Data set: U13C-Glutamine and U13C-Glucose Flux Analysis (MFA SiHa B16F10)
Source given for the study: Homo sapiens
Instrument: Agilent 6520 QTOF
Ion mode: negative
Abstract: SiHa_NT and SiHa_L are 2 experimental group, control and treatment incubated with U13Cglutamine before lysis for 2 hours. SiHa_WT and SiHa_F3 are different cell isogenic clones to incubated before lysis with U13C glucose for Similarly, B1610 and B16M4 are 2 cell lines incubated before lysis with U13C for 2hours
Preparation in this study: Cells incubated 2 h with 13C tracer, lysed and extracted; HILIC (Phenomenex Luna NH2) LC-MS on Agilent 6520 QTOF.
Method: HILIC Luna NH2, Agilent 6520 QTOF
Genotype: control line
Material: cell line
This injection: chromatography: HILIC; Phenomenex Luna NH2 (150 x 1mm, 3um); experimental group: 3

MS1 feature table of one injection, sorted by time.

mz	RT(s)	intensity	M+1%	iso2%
347.093	119	1.7e3	-	-
134.973	119	1.4e3	-	-
214.914	119	1.1e3	-	-
350.113	119	1.1e3	-	-
253.021	120	3.4e3	-	-
234.923	120	1.7e3	-	-
318.151	120	1.6e3	-	-
227.199	120	1.3e3	-	-
276.050	120	1.2e3	-	-
233.048	121	2.4e3	-	-
233.923	121	2.3e3	-	-
274.054	121	2.2e3	-	-
288.069	121	1.7e3	-	-
327.023	121	1.7e3	-	-
475.293	121	1.1e3	-	-
325.022	122	3.7e3	-	-
141.017	122	3.6e3	-	-
138.940	122	1.2e3	-	-
286.912	123	3.5e3	18	50
202.054	123	1.4e3	-	-
607.376	123	1.1e3	-	-
250.073	123	1.1e3	-	-
277.119	123	1.0e3	-	-
156.948	124	2.7e3	-	-
263.102	124	1.5e3	-	-
258.922	125	1.9e3	-	-
208.072	125	1.8e3	-	-
254.959	125	1.8e3	-	-
353.140	125	1.2e3	-	-
392.303	126	2.0e3	-	-
263.099	126	1.4e3	-	-
235.109	128	1.1e3	-	-
433.285	129	1.6e3	-	-
388.141	129	1.3e3	-	-
489.289	129	1.1e3	-	-
246.940	129	1.1e3	-	-
61.990	131	1.3e3	-	-
199.094	131	1.2e3	-	-
695.315	132	1.5e3	55	47
432.261	132	1.5e3	-	-
